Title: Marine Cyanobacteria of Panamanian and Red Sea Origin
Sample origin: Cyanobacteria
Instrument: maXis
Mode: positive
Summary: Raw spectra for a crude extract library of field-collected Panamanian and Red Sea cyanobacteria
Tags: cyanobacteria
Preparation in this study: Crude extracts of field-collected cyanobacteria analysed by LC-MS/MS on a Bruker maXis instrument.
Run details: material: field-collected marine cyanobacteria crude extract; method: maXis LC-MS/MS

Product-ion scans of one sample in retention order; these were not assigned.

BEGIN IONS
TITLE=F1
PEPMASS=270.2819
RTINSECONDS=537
229.216 100
270.280 57
211.205 22
247.225 21
230.218 21
200.201 11
95.082 10
248.256 9
248.230 9
111.116 8
103.076 8
267.159 8
118.098 7
152.045 6
135.113 6
231.222 6
191.180 4
END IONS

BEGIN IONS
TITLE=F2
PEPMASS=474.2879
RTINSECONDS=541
474.284 100
251.048 22
202.122 13
175.114 12
472.269 10
274.178 9
363.166 8
176.115 8
285.173 7
303.130 7
419.232 7
380.312 6
307.113 6
193.125 6
174.128 6
192.134 6
185.084 6
354.243 6
472.323 5
371.319 5
107.088 5
304.138 5
END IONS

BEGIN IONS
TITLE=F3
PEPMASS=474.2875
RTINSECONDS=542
474.282 100
251.044 17
242.112 13
238.138 13
274.187 12
419.224 11
363.172 9
175.110 7
471.339 7
253.143 7
471.295 6
362.157 6
109.062 6
181.115 6
303.142 5
146.095 5
207.104 5
343.205 5
195.125 4
291.224 4
335.200 4
455.253 4
END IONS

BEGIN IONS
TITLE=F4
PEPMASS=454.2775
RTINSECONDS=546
252.197 100
270.203 38
253.202 34
224.201 29
149.095 29
454.271 24
121.099 11
185.075 10
131.084 9
210.148 9
182.154 9
452.356 8
225.205 8
249.232 7
395.246 7
437.286 7
140.104 7
55.927 6
183.158 6
189.132 6
198.232 6
286.195 6
END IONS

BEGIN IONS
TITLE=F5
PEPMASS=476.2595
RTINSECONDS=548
476.253 100
274.177 19
251.046 17
185.078 11
307.112 9
473.281 7
473.365 7
474.275 6
419.240 5
448.275 5
199.096 5
263.118 5
431.350 5
420.236 5
164.066 4
252.054 4
308.147 4
109.067 4
211.055 4
343.212 4
440.292 4
221.112 4
END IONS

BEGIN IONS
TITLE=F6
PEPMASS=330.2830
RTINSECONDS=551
330.278 100
105.070 29
328.259 12
103.054 9
122.094 8
193.194 5
313.272 5
287.199 5
END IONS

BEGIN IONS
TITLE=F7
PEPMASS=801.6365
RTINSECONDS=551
547.401 100
311.190 98
548.405 45
293.178 44
329.200 42
312.194 18
294.183 13
330.203 5
295.187 4
549.416 4
313.207 4
473.266 4
799.518 3
798.413 3
END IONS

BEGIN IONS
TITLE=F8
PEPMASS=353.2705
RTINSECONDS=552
311.150 100
329.160 86
170.997 83
227.054 77
351.244 57
312.151 56
309.133 54
122.097 54
185.012 50
311.194 50
313.149 50
201.024 47
189.008 47
98.972 43
159.013 43
331.158 40
263.239 40
330.165 39
148.988 38
168.036 38
257.088 38
237.226 38
END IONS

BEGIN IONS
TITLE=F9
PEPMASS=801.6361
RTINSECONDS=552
547.402 100
311.189 92
293.178 51
548.407 32
329.199 32
312.191 24
294.181 9
330.203 7
549.405 7
551.395 5
315.179 4
764.378 4
END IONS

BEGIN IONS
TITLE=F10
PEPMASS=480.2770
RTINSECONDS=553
480.271 100
439.325 11
416.369 8
149.017 7
478.288 7
437.296 7
434.246 6
478.325 6
276.129 6
436.292 6
192.100 5
149.080 5
187.070 5
361.232 5
175.110 5
187.113 4
477.255 4
135.117 4
364.163 4
237.212 4
123.114 3
END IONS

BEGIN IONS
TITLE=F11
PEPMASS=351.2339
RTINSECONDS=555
351.230 100
349.210 33
327.160 24
309.147 21
311.150 20
329.164 20
166.097 11
199.027 11
213.038 11
130.997 9
255.088 9
349.145 8
311.204 8
185.018 8
313.144 8
331.147 8
349.267 7
151.017 7
328.168 7
57.977 7
161.017 7
330.164 7
END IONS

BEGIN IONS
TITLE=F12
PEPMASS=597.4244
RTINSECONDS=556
343.193 100
344.200 22
361.205 21
340.212 13
597.430 9
595.376 8
595.327 7
595.469 7
109.100 6
299.191 6
595.426 6
259.207 6
400.229 6
111.985 6
205.106 6
214.101 6
219.100 5
341.185 5
107.114 5
135.850 5
164.148 5
362.202 5
END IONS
